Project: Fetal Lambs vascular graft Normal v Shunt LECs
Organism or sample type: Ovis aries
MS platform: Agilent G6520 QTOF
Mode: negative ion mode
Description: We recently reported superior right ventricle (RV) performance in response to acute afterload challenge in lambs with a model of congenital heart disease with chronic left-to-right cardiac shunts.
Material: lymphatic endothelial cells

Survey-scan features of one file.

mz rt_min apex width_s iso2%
177.039 0.62 9.8e2 24 -
363.010 0.62 8.2e2 11 -
605.997 0.64 1.6e3 41 -
188.941 0.64 1.1e3 12 -
444.933 0.64 9.0e2 8 -
436.861 0.66 1.6e3 51 -
295.228 0.66 8.0e2 6 -
339.201 0.67 1.2e3 16 -
230.984 0.67 8.3e2 29 -
220.921 0.71 1.1e3 16 -
422.845 0.71 1.1e3 5 -
280.236 0.72 1.5e3 24 -
203.005 0.72 1.5e3 6 -
285.100 0.72 1.1e3 46 -
414.820 0.72 1.0e3 7 -
434.874 0.72 9.5e2 5 -
134.875 0.72 9.0e2 37 -
448.885 0.72 8.9e2 16 -
496.884 0.72 7.9e2 6 -
209.003 0.72 7.9e2 14 -
241.217 0.76 1.1e3 34 -
323.008 0.76 1.0e3 37 -
470.890 0.76 9.2e2 16 -
402.976 0.77 9.9e2 19 -
250.148 0.77 8.0e2 47 -
181.002 0.79 1.2e3 30 -
434.882 0.81 1.0e3 12 -
249.149 0.81 9.5e2 23 -
189.004 0.82 9.3e2 14 -
188.007 0.82 8.4e2 10 -
482.944 0.82 8.3e2 11 -
188.937 0.84 1.3e3 8 -
908.052 0.84 1.1e3 70 -
424.834 0.84 9.8e2 36 -
164.999 0.84 9.6e2 26 -
498.878 0.84 8.7e2 24 -
544.955 0.84 8.0e2 12 -
184.958 0.84 7.9e2 12 -
295.226 0.86 1.2e3 6 -
293.188 0.86 1.0e3 29 -
177.041 0.86 8.3e2 14 -
484.943 0.86 7.8e2 12 -
194.935 0.87 1.3e3 23 -
414.827 0.87 9.0e2 12 -
440.850 0.89 9.8e2 35 -
241.972 0.89 7.9e2 22 -
443.258 0.89 7.8e2 19 -
412.841 0.91 1.2e3 12 -
416.805 0.91 9.1e2 7 -
352.848 0.91 8.8e2 46 -
280.939 0.92 1.3e3 7 -
430.904 0.92 8.4e2 17 -
143.020 0.92 8.2e2 47 -
174.952 0.94 8.2e2 16 -
394.844 1.01 8.3e2 45 -
249.150 1.01 7.9e2 12 -
262.930 1.01 7.7e2 37 -
243.968 1.02 1.6e3 69 -
158.918 1.02 1.0e3 47 -
185.153 1.02 9.6e2 43 -
412.847 1.04 1.3e3 7 -
416.806 1.04 9.1e2 5 -
184.962 1.04 8.8e2 15 -
303.993 1.04 8.7e2 10 -
156.951 1.04 8.6e2 8 -
414.823 1.06 1.2e3 14 -
406.865 1.06 1.0e3 23 -
396.218 1.06 9.7e2 37 -
484.934 1.06 8.2e2 14 -
361.006 1.07 1.0e3 4 -
434.876 1.09 1.1e3 9 -
297.151 1.09 9.8e2 27 -
220.925 1.09 8.7e2 14 -
321.215 1.09 8.0e2 56 -
277.206 1.11 1.1e3 14 -
285.102 1.11 9.2e2 7 -
269.244 1.11 8.9e2 35 -
420.870 1.11 8.7e2 26 -
1176.236 1.11 8.4e2 51 -
1006.024 1.11 7.8e2 59 -
194.934 1.12 1.3e3 17 -
256.897 1.12 1.1e3 29 -
180.996 1.12 8.7e2 5 -
445.200 1.14 1.2e3 5 -
468.893 1.14 8.5e2 10 -
186.966 1.14 8.5e2 9 -
189.003 1.14 8.1e2 12 -
174.957 1.16 8.0e2 10 -
247.058 1.17 1.5e3 86 -
171.101 1.17 1.1e3 8 -
342.960 1.17 1.1e3 42 -
177.039 1.19 1.1e3 13 -
165.001 1.19 1.1e3 35 -
137.000 1.19 9.7e2 4 -
402.973 1.19 9.2e2 24 -
161.005 1.19 8.3e2 8 -
426.832 1.19 7.9e2 57 -
295.228 1.21 1.1e3 26 -
424.839 1.22 1.0e3 28 -
440.857 1.24 7.9e2 8 -
241.218 1.26 1.2e3 43 -
188.941 1.27 1.2e3 31 -
256.898 1.29 1.3e3 8 -
470.881 1.29 1.0e3 18 -
365.017 1.29 9.1e2 36 -
420.871 1.29 8.2e2 6 -
194.985 1.29 8.1e2 8 -
1032.972 1.31 8.3e2 9 -
269.248 1.31 8.0e2 6 -
319.232 1.34 1.4e3 18 -
406.859 1.37 1.0e3 6 -
194.935 1.39 1.2e3 36 -
402.970 1.39 1.0e3 11 -
189.003 1.41 1.1e3 9 -
177.043 1.41 1.1e3 15 -
484.939 1.41 8.6e2 26 -
396.840 1.41 8.0e2 15 -
252.903 1.42 1.6e3 63 -
342.966 1.42 9.7e2 11 -
297.244 1.42 9.0e2 37 -
432.902 1.42 8.8e2 80 -
404.982 1.42 8.0e2 6 -
336.981 1.42 8.0e2 11 -
188.939 1.44 1.5e3 7 -
323.013 1.44 1.3e3 8 -
342.960 1.44 1.0e3 11 -
218.924 1.46 1.3e3 61 -
1010.030 1.47 7.9e2 45 -
308.998 1.47 7.9e2 5 -
297.155 1.49 7.8e2 24 -
209.005 1.51 9.9e2 22 -
278.944 1.52 1.6e3 43 -
181.004 1.52 1.1e3 20 -
235.181 1.52 1.0e3 83 -
285.099 1.52 1.0e3 24 -
363.007 1.52 9.8e2 53 -
161.003 1.52 9.7e2 31 -
498.874 1.52 8.9e2 16 -
908.048 1.52 8.5e2 12 -
280.236 1.54 1.4e3 49 -
138.020 1.54 9.7e2 18 -
1176.235 1.54 8.3e2 40 -
241.972 1.56 1.2e3 32 -
220.924 1.56 1.1e3 23 -
286.975 1.56 1.0e3 49 -
249.972 1.56 9.1e2 17 -
352.848 1.56 8.8e2 19 -
460.904 1.56 7.9e2 8 -
222.025 1.57 8.3e2 18 -
412.842 1.59 1.3e3 26 -
172.829 1.59 1.1e3 58 -
486.939 1.59 9.8e2 21 -
164.997 1.61 1.3e3 9 -
406.864 1.61 1.2e3 25 -
402.975 1.61 1.0e3 13 -
342.960 1.61 9.6e2 10 -
1006.026 1.61 8.2e2 27 -
494.925 1.61 7.7e2 13 -
544.963 1.62 1.2e3 61 -
181.001 1.62 9.3e2 14 -
462.909 1.62 8.1e2 10 -
339.199 1.64 1.2e3 50 -
434.880 1.64 1.0e3 25 -
354.849 1.64 8.5e2 15 -
466.889 1.64 7.8e2 9 -
249.975 1.66 8.8e2 12 -
269.247 1.66 8.8e2 14 -
396.216 1.66 8.4e2 32 -
280.234 1.67 1.3e3 12 -
249.149 1.67 1.0e3 6 -
177.038 1.67 1.0e3 24 -
205.158 1.67 8.8e2 5 -
448.894 1.67 8.5e2 26 -
417.317 1.69 1.5e3 9 -
361.012 1.69 1.2e3 10 -
189.006 1.69 1.1e3 6 -
184.964 1.69 9.8e2 8 -
160.915 1.69 8.7e2 27 -
158.126 1.69 8.5e2 12 -
404.978 1.69 7.8e2 7 -
252.903 1.71 1.4e3 32 -
436.862 1.71 1.4e3 15 -
323.010 1.71 1.4e3 11 -
165.000 1.71 1.3e3 13 -
440.850 1.71 1.2e3 21 -
470.885 1.71 1.0e3 7 -
295.227 1.71 9.7e2 7 -
908.056 1.71 9.6e2 5 -
280.990 1.71 9.5e2 10 -
223.024 1.71 9.3e2 36 -
184.960 1.71 9.0e2 43 -
186.963 1.71 8.8e2 8 -
418.884 1.71 7.8e2 6 -
196.875 1.72 1.6e3 12 -
202.029 1.72 1.5e3 15 -
319.229 1.72 1.4e3 76 -
416.805 1.72 7.9e2 15 -
223.132 1.74 1.3e3 5 -
498.880 1.74 1.1e3 10 -
339.204 1.74 1.0e3 6 -
